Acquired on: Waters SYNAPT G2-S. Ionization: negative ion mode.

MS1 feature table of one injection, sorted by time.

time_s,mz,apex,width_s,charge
651,113.989,2.6e2,36,-
651,780.737,1.9e2,23,-
654,183.012,1.2e3,81,-
654,788.752,5.7e2,28,1
654,695.107,4.5e2,56,-
654,399.155,4.2e2,76,-
654,424.165,4.1e2,43,-
654,144.045,2.4e2,53,-
659,342.199,1.1e3,76,-
659,397.157,6.9e2,76,-
659,406.851,3.6e2,68,-
659,680.802,3.4e2,129,-
659,361.165,2.8e2,69,-
659,491.147,2.6e2,88,-
662,652.780,7.1e2,109,-
662,367.230,4.5e2,133,-
662,542.819,3.4e2,28,-
662,511.156,3.0e2,45,-
662,453.924,2.8e2,16,-
662,392.878,2.6e2,28,-
662,622.837,2.2e2,40,-
666,333.134,1.5e3,33,-
666,475.107,4.2e2,36,-
666,433.059,4.0e2,23,-
666,443.167,3.2e2,36,-
666,349.107,2.6e2,20,-
666,380.825,1.9e2,85,-
666,763.089,1.8e2,61,-
671,412.244,7.6e2,40,-
671,401.912,2.6e2,61,-
671,527.131,2.4e2,36,-
671,562.806,2.3e2,53,-
671,398.161,2.0e2,68,-
671,670.765,2.0e2,45,-
671,228.884,1.9e2,32,-
671,298.886,1.6e2,40,-
671,172.940,1.2e2,25,-
674,365.139,8.1e2,48,-
674,712.944,3.9e2,28,-
674,196.024,3.6e2,45,-
674,730.819,2.3e2,101,-
674,491.083,2.2e2,40,-
674,365.059,1.6e2,40,-
679,473.178,6.2e2,28,-
679,295.157,2.9e2,16,-
679,311.199,2.3e2,61,-
679,341.176,2.3e2,28,-
679,145.932,2.1e2,65,-
679,469.106,1.8e2,25,-
682,788.764,6.7e2,56,-
682,541.166,4.6e2,32,-
682,477.120,3.5e2,28,-
682,763.094,2.8e2,61,-
682,730.727,2.6e2,73,-
682,711.082,2.5e2,56,-
682,641.096,2.0e2,28,-
682,181.992,1.8e2,32,-
687,341.003,1.0e3,138,-
687,237.035,8.6e2,23,-
687,505.116,7.8e2,32,-
687,720.768,6.9e2,23,-
687,421.165,4.7e2,32,-
687,251.050,4.2e2,40,-
687,820.701,3.4e2,32,-
687,309.152,3.3e2,56,-
687,574.768,3.3e2,72,-
687,777.072,3.0e2,23,-
687,560.794,2.7e2,28,-
687,602.779,1.8e2,56,-
691,458.863,4.7e2,32,-
691,333.937,3.9e2,45,-
691,393.171,3.2e2,93,-
691,129.929,2.8e2,108,-
691,521.090,2.8e2,36,-
691,699.392,2.4e2,28,-
691,693.110,2.1e2,28,-
691,218.987,2.0e2,68,-
691,228.902,1.9e2,28,-
691,340.866,1.7e2,36,-
694,294.181,5.7e2,15,-
694,395.163,5.1e2,36,-
694,646.765,2.7e2,85,-
694,265.937,2.6e2,33,-
694,573.107,2.4e2,36,-
694,609.153,2.1e2,33,-
694,172.992,1.8e2,52,-
694,134.062,1.7e2,32,-
694,256.902,1.6e2,60,-
699,371.186,7.2e2,32,-
699,202.857,2.5e2,45,-
699,485.871,2.2e2,33,-
699,349.241,2.2e2,32,-
702,626.785,6.1e2,36,-
702,726.721,2.9e2,28,-
702,408.850,2.2e2,88,-
702,239.067,2.2e2,45,-
702,773.794,1.9e2,16,-
702,409.194,1.7e2,33,-
707,455.267,1.8e3,36,1
707,762.760,6.4e2,53,-
